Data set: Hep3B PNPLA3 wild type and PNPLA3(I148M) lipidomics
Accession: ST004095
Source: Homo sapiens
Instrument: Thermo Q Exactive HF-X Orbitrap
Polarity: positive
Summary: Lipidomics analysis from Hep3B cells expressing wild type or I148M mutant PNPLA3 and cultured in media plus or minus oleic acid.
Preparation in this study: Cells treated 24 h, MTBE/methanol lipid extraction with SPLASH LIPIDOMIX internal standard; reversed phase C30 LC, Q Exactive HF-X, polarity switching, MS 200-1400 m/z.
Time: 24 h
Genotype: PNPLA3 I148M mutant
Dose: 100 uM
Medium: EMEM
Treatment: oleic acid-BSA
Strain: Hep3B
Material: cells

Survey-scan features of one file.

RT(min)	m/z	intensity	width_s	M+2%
14.23	810.5978	4.4e7	10	-
14.25	759.6373	3.9e7	21	12
14.26	788.6160	7.6e8	27	14
14.26	822.5993	2.4e7	6	14
14.31	762.6003	1.8e8	18	13
14.31	720.5534	2.1e7	7	11
14.34	631.5653	1.4e7	8	10
14.35	814.6316	5.3e8	19	15
14.35	772.5847	2.5e8	8	13
14.37	811.6683	1.0e8	17	15
14.37	1560.1937	1.0e7	13	46
14.41	768.5513	1.1e7	11	-
14.42	746.5693	4.3e8	8	12
14.42	1492.1302	1.3e7	7	48
14.42	1534.1784	9.6e6	11	48
14.46	605.5500	2.7e7	10	12
14.46	844.6062	1.3e7	17	22
14.47	822.6000	3.1e7	8	17
14.47	1337.8670	8.9e6	7	37
14.48	784.5839	9.2e6	16	-
14.50	832.2402	1.4e7	12	67
14.56	836.6136	1.8e7	31	-
14.66	785.6531	3.9e7	16	15
14.66	796.5847	2.0e7	7	-
14.88	1134.7876	3.7e7	7	27
14.90	688.5874	1.1e7	5	13
14.96	714.6031	2.7e7	6	12
14.96	719.5585	1.7e7	6	14
14.99	772.5850	1.4e7	9	-
15.05	799.6685	3.4e7	14	14
15.05	804.5902	9.0e6	7	16
15.07	617.5112	4.2e7	8	10
15.07	633.4852	1.3e7	7	14
15.08	1212.0335	1.9e7	7	35
15.10	612.5559	1.3e8	7	10
15.10	313.2734	5.3e7	7	2
15.10	577.5188	4.8e7	6	8
15.10	1207.0781	1.5e7	5	39
15.11	1108.7714	1.6e7	7	26
15.13	1233.0940	2.1e7	5	39
